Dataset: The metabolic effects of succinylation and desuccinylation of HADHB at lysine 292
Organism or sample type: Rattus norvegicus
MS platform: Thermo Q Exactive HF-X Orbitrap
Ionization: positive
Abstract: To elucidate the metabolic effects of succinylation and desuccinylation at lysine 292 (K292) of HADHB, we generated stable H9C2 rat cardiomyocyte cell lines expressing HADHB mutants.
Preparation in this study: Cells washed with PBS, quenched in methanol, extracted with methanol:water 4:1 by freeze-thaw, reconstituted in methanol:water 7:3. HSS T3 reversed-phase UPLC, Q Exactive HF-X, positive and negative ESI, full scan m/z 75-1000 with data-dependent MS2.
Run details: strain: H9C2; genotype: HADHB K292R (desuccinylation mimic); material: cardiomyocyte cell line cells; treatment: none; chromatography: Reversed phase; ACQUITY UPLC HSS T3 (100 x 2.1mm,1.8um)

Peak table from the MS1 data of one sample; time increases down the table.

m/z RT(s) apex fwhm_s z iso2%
86.950 399 2.1e6 35 - -
84.287 399 1.9e6 40 - -
356.352 400 4.1e6 8 - -
81.507 400 1.7e6 18 - -
137.096 401 7.0e6 6 - -
286.311 401 5.8e6 8 - -
253.162 401 5.7e6 7 - -
269.211 401 1.8e6 11 - -
792.585 402 7.2e6 5 - -
424.282 402 4.3e6 6 - -
175.898 402 2.1e6 29 - -
425.343 402 9.1e6 6 - -
101.093 402 7.2e6 8 - -
339.337 402 5.6e6 12 - -
466.292 402 4.4e6 10 - -
542.389 403 4.8e6 4 - -
546.350 403 4.0e6 7 - -
730.601 403 2.9e6 4 - -
78.288 403 2.3e6 34 - -
498.362 404 6.8e6 4 - -
571.360 404 6.8e6 4 - -
199.169 404 5.4e6 7 - -
410.311 404 5.2e6 5 - -
280.264 404 2.9e6 10 - -
101.340 404 2.1e6 4 - -
602.447 405 9.2e6 5 1 -
382.316 405 7.6e6 5 - -
646.477 405 5.3e6 5 - -
255.232 405 4.5e6 5 - -
927.875 405 3.3e6 5 - -
131.629 405 2.8e6 4 - -
321.263 405 2.6e6 3 - -
237.221 405 2.0e6 4 - -
131.634 405 1.9e6 4 - -
928.878 406 6.0e6 5 1 -
740.516 406 4.2e6 9 - -
431.296 406 3.6e6 5 - -
510.391 406 2.2e6 4 - -
703.652 406 2.2e6 5 - -
131.534 406 2.0e6 11 - -
313.275 407 5.0e6 9 - -
764.558 407 3.3e6 6 - -
732.470 407 1.9e6 7 - -
75.064 407 1.8e6 12 - -
522.504 408 3.0e6 5 - -
282.279 408 2.0e6 7 - -
183.134 408 1.7e6 11 - -
86.953 408 1.4e6 10 - -
898.698 408 7.1e6 5 1 -
124.082 408 4.2e6 5 - -
163.075 408 4.0e6 4 - -
775.545 408 4.0e6 13 - -
495.328 408 2.8e6 7 - -
723.509 408 2.6e6 4 - -
205.123 408 2.4e6 3 - -
777.566 408 2.3e6 9 - -
267.172 409 4.9e6 4 - -
219.174 409 4.7e6 5 - -
804.550 409 4.0e6 13 - -
98.984 409 3.9e6 7 - -
140.011 409 3.4e6 7 - -
296.259 409 1.9e6 6 - -
109.522 409 1.8e6 8 - -
339.290 410 5.9e6 8 - -
149.096 410 5.1e6 4 - -
332.332 410 3.3e6 10 - -
741.523 410 2.3e6 9 - -
297.242 410 1.8e6 5 - -
81.169 410 1.2e6 9 - -
352.307 411 8.1e6 4 - -
271.226 411 7.4e6 6 - -
252.052 411 2.7e6 3 - -
494.359 411 1.5e6 5 - -
816.590 411 1.4e6 8 - -
136.021 411 1.4e6 7 - -
176.140 411 1.1e6 4 - -
219.138 411 3.5e6 4 - -
723.519 411 3.4e6 4 - -
130.065 411 1.2e6 4 - -
309.205 412 8.9e6 4 1 -
329.196 412 3.1e6 4 - -
769.563 412 2.0e6 3 - -
830.570 412 1.8e6 7 - -
125.000 412 1.5e6 3 - -
810.600 413 8.0e6 13 1 -
747.576 413 7.5e6 13 - -
716.567 413 7.4e6 12 - -
692.520 413 7.3e6 16 - -
124.087 413 7.0e6 3 - -
242.284 413 6.6e6 12 1 -
752.550 413 3.7e6 8 - -
728.517 413 3.6e6 13 - -
796.588 413 3.2e6 15 - -
740.526 413 3.1e6 5 - -
791.579 413 2.9e6 8 - -
726.548 413 2.9e6 8 - -
300.291 413 2.8e6 6 - -
113.060 413 2.8e6 7 - -
805.556 413 2.8e6 8 - -
771.573 413 2.6e6 10 - -
